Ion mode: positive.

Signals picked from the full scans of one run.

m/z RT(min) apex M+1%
731.743 15.74 6.1e0 -
746.572 15.74 5.1e0 -
610.619 15.75 3.1e1 -
674.653 15.75 2.0e1 -
544.484 15.75 1.4e1 -
486.513 15.75 1.0e1 -
101.969 15.75 9.4e0 -
568.586 15.75 3.8e1 -
658.603 15.75 1.5e1 -
112.085 15.75 1.1e1 -
406.333 15.76 3.4e1 -
632.624 15.76 2.9e1 -
672.653 15.76 2.1e1 -
149.026 15.76 1.1e1 -
339.349 15.77 2.0e1 -
101.513 15.77 1.9e1 -
453.795 15.77 1.5e1 -
507.474 15.77 1.1e1 -
399.317 15.77 1.0e1 -
145.962 15.78 3.0e1 -
638.656 15.78 2.6e1 -
520.493 15.78 2.3e1 -
589.546 15.78 2.0e1 -
665.663 15.78 1.5e1 -
103.962 15.78 1.5e1 -
484.500 15.78 1.4e1 -
636.652 15.79 3.4e1 -
223.992 15.79 3.3e1 -
622.633 15.79 3.1e1 -
630.602 15.79 2.8e1 -
593.584 15.79 2.3e1 -
498.509 15.79 1.8e1 -
680.699 15.79 1.7e1 -
511.502 15.79 1.2e1 -
468.462 15.79 9.1e0 -
594.599 15.80 3.7e1 -
534.505 15.80 3.0e1 -
624.645 15.80 2.7e1 -
601.561 15.80 1.5e1 -
602.571 15.80 2.6e1 -
142.989 15.80 2.2e1 -
117.966 15.80 6.1e0 -
577.562 15.81 3.2e1 -
658.641 15.81 2.9e1 -
551.539 15.81 2.3e1 -
546.504 15.81 1.7e1 -
572.528 15.81 1.6e1 -
110.021 15.81 1.4e1 -
100.957 15.81 1.3e1 -
596.623 15.82 3.6e1 -
548.520 15.82 3.0e1 -
525.528 15.82 1.1e1 -
173.077 15.82 4.1e0 -
103.959 15.83 1.8e1 -
631.606 15.83 1.6e1 -
619.600 15.84 2.5e1 -
102.129 15.84 2.5e1 -
676.699 15.84 1.9e1 -
509.493 15.84 1.8e1 -
561.517 15.84 1.7e1 -
182.198 15.84 1.5e1 -
441.325 15.84 1.0e1 -
604.586 15.85 3.2e1 -
650.671 15.85 2.8e1 -
101.510 15.85 2.5e1 -
142.994 15.86 2.3e1 -
558.495 15.86 1.4e1 -
544.482 15.86 1.1e1 -
485.361 15.86 8.9e0 -
497.505 15.86 7.1e0 -
568.592 15.86 3.6e1 -
618.598 15.86 3.3e1 -
165.995 15.86 1.5e1 -
718.716 15.86 1.2e1 -
530.502 15.86 9.1e0 -
740.687 15.86 9.1e0 -
648.652 15.87 3.5e1 -
646.643 15.87 2.9e1 -
619.619 15.87 2.7e1 -
546.520 15.87 1.8e1 -
101.009 15.88 1.7e1 -
575.529 15.88 1.5e1 -
590.575 15.89 3.9e1 -
406.342 15.89 2.8e1 -
589.562 15.89 1.6e1 -
712.681 15.89 7.2e0 -
145.957 15.90 2.2e1 -
570.594 15.90 1.7e1 -
542.561 15.90 1.5e1 -
100.013 15.91 2.9e1 -
644.626 15.91 2.4e1 -
535.525 15.91 1.2e1 -
716.189 15.91 6.1e0 -
616.595 15.91 3.1e1 -
245.889 15.91 2.5e1 -
101.012 15.91 1.6e1 -
140.996 15.92 3.8e1 -
618.615 15.92 3.8e1 -
652.678 15.92 2.0e1 -
579.580 15.92 2.0e1 -
572.522 15.92 1.5e1 -
616.585 15.93 3.1e1 -
597.602 15.93 2.0e1 -
675.685 15.93 1.6e1 -
706.709 15.93 1.3e1 -
588.564 15.94 3.1e1 -
567.580 15.94 2.7e1 -
595.597 15.94 2.7e1 -
645.607 15.94 2.5e1 -
676.681 15.94 2.5e1 -
569.582 15.94 1.9e1 -
640.606 15.94 1.7e1 -
728.676 15.94 7.9e0 -
617.588 15.95 2.4e1 -
666.703 15.95 2.2e1 -
339.352 15.95 2.2e1 -
105.960 15.95 1.1e1 -
576.563 15.96 3.8e1 -
619.454 15.96 9.2e0 -
540.556 15.97 3.3e1 -
574.537 15.97 2.7e1 -
600.550 15.97 2.2e1 -
672.658 15.97 1.9e1 -
584.616 15.97 1.5e1 -
301.150 15.97 9.1e0 -
492.474 15.97 1.5e1 -
170.100 15.97 1.2e1 -
618.600 15.98 3.6e1 -
652.680 15.98 3.2e1 -
635.631 15.98 2.8e1 -
186.990 15.98 2.7e1 -
607.604 15.98 2.5e1 -
273.171 15.98 2.0e1 -
520.485 15.98 1.9e1 -
716.759 15.98 7.3e0 -
721.738 15.98 7.1e0 -
101.967 15.98 6.1e0 -
650.658 15.99 3.2e1 -
526.538 15.99 3.1e1 -
551.546 15.99 2.7e1 -
103.963 15.99 2.4e1 -
642.606 15.99 2.3e1 -
102.128 15.99 2.3e1 -
603.577 15.99 2.3e1 -
508.486 15.99 2.1e1 -
182.201 15.99 2.0e1 -
413.263 15.99 1.6e1 -
414.295 15.99 6.1e0 -
565.559 16.00 2.6e1 -
149.026 16.00 1.3e1 -
497.496 16.00 1.1e1 -
124.090 16.00 1.0e1 -
785.703 16.00 9.6e0 -
524.529 16.01 3.6e1 -
630.607 16.01 3.1e1 -
614.571 16.01 2.3e1 -
586.548 16.01 2.1e1 -
546.511 16.01 2.0e1 -
674.665 16.01 1.9e1 -
694.716 16.01 1.3e1 -
687.658 16.02 1.5e1 -
146.986 16.02 3.5e1 -
605.592 16.02 3.1e1 -
548.536 16.02 2.3e1 -
633.622 16.02 2.0e1 -
273.178 16.02 1.8e1 -
188.979 16.02 7.1e0 -
579.572 16.03 2.3e1 -
649.654 16.03 2.2e1 -
625.649 16.03 1.4e1 -
674.681 16.04 2.5e1 -
617.584 16.04 2.2e1 -
692.702 16.04 2.1e1 -
682.670 16.04 1.8e1 -
714.719 16.04 1.3e1 -
590.581 16.05 3.9e1 -
646.636 16.05 2.7e1 -
638.652 16.06 3.0e1 -
670.652 16.06 1.4e1 -
499.515 16.06 1.0e1 -
619.437 16.06 7.2e0 -
245.883 16.07 2.8e1 -
130.162 16.07 5.1e0 -
660.646 16.08 3.1e1 -
593.589 16.08 2.7e1 -
591.579 16.08 2.5e1 -
339.342 16.08 2.1e1 -
626.672 16.08 1.1e1 -
114.019 16.08 1.0e1 -
539.540 16.08 2.3e1 -
284.923 16.08 2.2e1 -
598.525 16.09 1.5e1 -
700.653 16.09 1.5e1 -
124.086 16.09 1.1e1 -
554.565 16.10 4.0e1 -
602.569 16.10 3.1e1 -
551.544 16.10 2.8e1 -
102.131 16.10 2.8e1 -
635.618 16.10 2.1e1 -
927.280 16.10 1.6e1 -
149.032 16.10 1.3e1 -
596.625 16.11 2.6e1 -
186.982 16.11 2.4e1 -
674.659 16.11 2.4e1 -
617.596 16.11 2.1e1 -
672.629 16.11 2.1e1 -
556.573 16.11 1.9e1 -
634.627 16.12 4.0e1 -
562.543 16.12 3.7e1 -
622.635 16.12 3.4e1 -
550.539 16.12 3.1e1 -
630.598 16.12 2.6e1 -
595.600 16.12 2.6e1 -
621.617 16.12 2.2e1 -
136.026 16.12 1.3e1 -
536.520 16.13 3.9e1 -
579.582 16.13 2.6e1 -
508.501 16.13 2.0e1 -
484.502 16.13 1.6e1 -
124.092 16.13 1.0e1 -
236.178 16.13 6.1e0 -
540.555 16.13 2.6e1 -
600.554 16.13 2.0e1 -
391.293 16.13 1.3e1 -
568.586 16.14 3.7e1 -
560.526 16.14 2.1e1 -
100.017 16.14 1.9e1 -
514.544 16.14 1.2e1 -
228.189 16.14 5.5e0 -
614.568 16.15 2.1e1 -
583.610 16.15 2.0e1 -
704.713 16.15 1.8e1 -
114.018 16.15 7.1e0 -
610.626 16.16 2.9e1 -
650.657 16.16 2.8e1 -
141.989 16.16 2.5e1 -
525.526 16.16 2.0e1 -
145.957 16.16 1.9e1 -
466.439 16.16 1.3e1 -
511.520 16.16 1.0e1 -
679.690 16.16 8.1e0 -
538.542 16.17 3.5e1 -
536.526 16.17 2.6e1 -
928.262 16.17 1.4e1 -
147.933 16.17 1.0e1 -
549.530 16.18 2.4e1 -
577.564 16.18 2.3e1 -
589.557 16.18 1.8e1 -
170.103 16.18 1.8e1 -
453.798 16.18 1.5e1 -
533.506 16.18 1.4e1 -
590.579 16.19 3.5e1 -
284.304 16.19 1.3e1 -
616.589 16.19 3.4e1 -
182.971 16.19 2.7e1 -
581.595 16.19 2.3e1 -
583.603 16.19 1.9e1 -
506.474 16.19 1.2e1 -
101.509 16.19 9.1e0 -
636.652 16.20 3.2e1 -
217.111 16.20 1.9e1 -
680.704 16.20 1.5e1 -
509.496 16.20 1.4e1 -
588.548 16.21 3.3e1 -
662.661 16.21 2.5e1 -
649.637 16.21 2.2e1 -
113.016 16.21 1.8e1 -
555.574 16.21 1.6e1 -
667.605 16.21 1.1e1 -
146.985 16.22 3.9e1 -
620.622 16.22 3.8e1 -
143.961 16.22 3.6e1 -
632.617 16.22 3.5e1 -
510.502 16.22 2.6e1 -
182.966 16.22 2.0e1 -
657.604 16.22 1.8e1 -
686.640 16.22 1.8e1 -
668.628 16.22 1.7e1 -
528.542 16.22 1.5e1 -
407.348 16.22 9.6e0 -
734.735 16.22 9.6e0 -
593.587 16.23 3.0e1 -
605.589 16.23 2.7e1 -
659.623 16.23 1.6e1 -
692.729 16.23 1.5e1 -
229.139 16.23 1.2e1 -
542.575 16.23 1.2e1 -
105.958 16.23 1.1e1 -
149.939 16.23 1.0e1 -
449.372 16.23 8.7e0 -
413.285 16.24 2.3e1 -
609.617 16.24 2.0e1 -
484.499 16.24 1.2e1 -
552.550 16.24 3.9e1 -
101.506 16.24 6.1e0 -
628.214 16.25 3.7e1 -
610.636 16.25 2.9e1 -
656.230 16.25 1.7e1 -
653.679 16.25 1.4e1 -
157.088 16.25 1.3e1 -
562.552 16.26 3.3e1 -
124.089 16.26 1.0e1 -
407.342 16.26 8.1e0 -
648.656 16.27 2.8e1 -
453.811 16.27 1.1e1 -
740.689 16.27 8.1e0 -
649.645 16.28 2.4e1 -
672.652 16.28 1.9e1 -
602.558 16.29 2.9e1 -
540.559 16.29 2.5e1 -
512.535 16.29 2.4e1 -
627.578 16.29 1.4e1 -
101.511 16.29 9.1e0 -
710.706 16.29 8.2e0 -
607.599 16.30 2.9e1 -
273.176 16.30 2.9e1 -
101.972 16.30 4.1e0 -
630.614 16.30 2.9e1 -
537.523 16.30 2.2e1 -
617.592 16.30 2.1e1 -
720.710 16.30 1.2e1 -
596.614 16.31 3.3e1 -
520.493 16.31 1.9e1 -
149.028 16.31 1.6e1 -
685.638 16.31 1.3e1 -
618.594 16.32 3.6e1 -
569.571 16.32 1.6e1 -
714.692 16.32 1.1e1 -
477.417 16.32 5.2e0 -
576.560 16.33 2.5e1 -
170.098 16.33 1.4e1 -
100.013 16.33 1.3e1 -
564.558 16.34 3.9e1 -
616.595 16.34 2.9e1 -
666.679 16.34 2.3e1 -
105.957 16.34 1.2e1 -
129.991 16.34 7.1e0 -
115.965 16.34 5.1e0 -
538.548 16.35 3.0e1 -
567.568 16.35 2.9e1 -
103.962 16.35 2.8e1 -
217.106 16.35 1.7e1 -
284.914 16.35 1.2e1 -
636.652 16.35 3.7e1 -
498.504 16.35 1.7e1 -
113.021 16.35 1.6e1 -
441.312 16.35 7.1e0 -
565.562 16.36 2.6e1 -
588.546 16.36 2.3e1 -
603.569 16.36 2.2e1 -
534.508 16.36 1.7e1 -
689.650 16.36 1.4e1 -
359.246 16.36 1.0e1 -
102.131 16.37 3.3e1 -
582.607 16.37 3.3e1 -
590.581 16.37 3.1e1 -
635.624 16.37 2.6e1 -
103.959 16.37 2.5e1 -
718.725 16.37 2.3e1 -
546.501 16.37 2.0e1 -
142.994 16.37 1.9e1 -
147.934 16.37 1.4e1 -
185.120 16.37 1.0e1 -
182.196 16.38 2.7e1 -
547.511 16.38 2.1e1 -
646.645 16.39 3.6e1 -
550.541 16.39 3.2e1 -
553.555 16.39 3.1e1 -
554.568 16.39 3.0e1 33
624.644 16.39 2.8e1 -
567.579 16.39 2.5e1 -
672.637 16.39 2.1e1 -
597.613 16.39 1.8e1 -
583.599 16.39 1.4e1 -
250.191 16.39 1.2e1 -
715.652 16.39 9.1e0 -
173.087 16.39 8.1e0 -
632.625 16.40 3.2e1 -
524.524 16.40 2.6e1 -
665.676 16.40 1.7e1 -
105.960 16.40 1.7e1 -
702.688 16.40 1.5e1 -
141.958 16.40 1.5e1 -
339.347 16.40 1.7e1 -
626.208 16.40 1.1e1 -
489.404 16.40 6.1e0 -
143.963 16.41 2.8e1 -
617.594 16.41 2.5e1 -
675.646 16.41 1.6e1 -
136.022 16.41 1.5e1 -
140.967 16.41 9.3e0 -
604.581 16.42 3.3e1 -
182.968 16.42 1.9e1 -
657.608 16.42 1.8e1 -
105.957 16.42 1.8e1 -
558.510 16.42 1.5e1 -
186.986 16.42 1.4e1 -
301.156 16.42 1.1e1 -
734.743 16.42 1.1e1 -
100.010 16.42 9.1e0 -
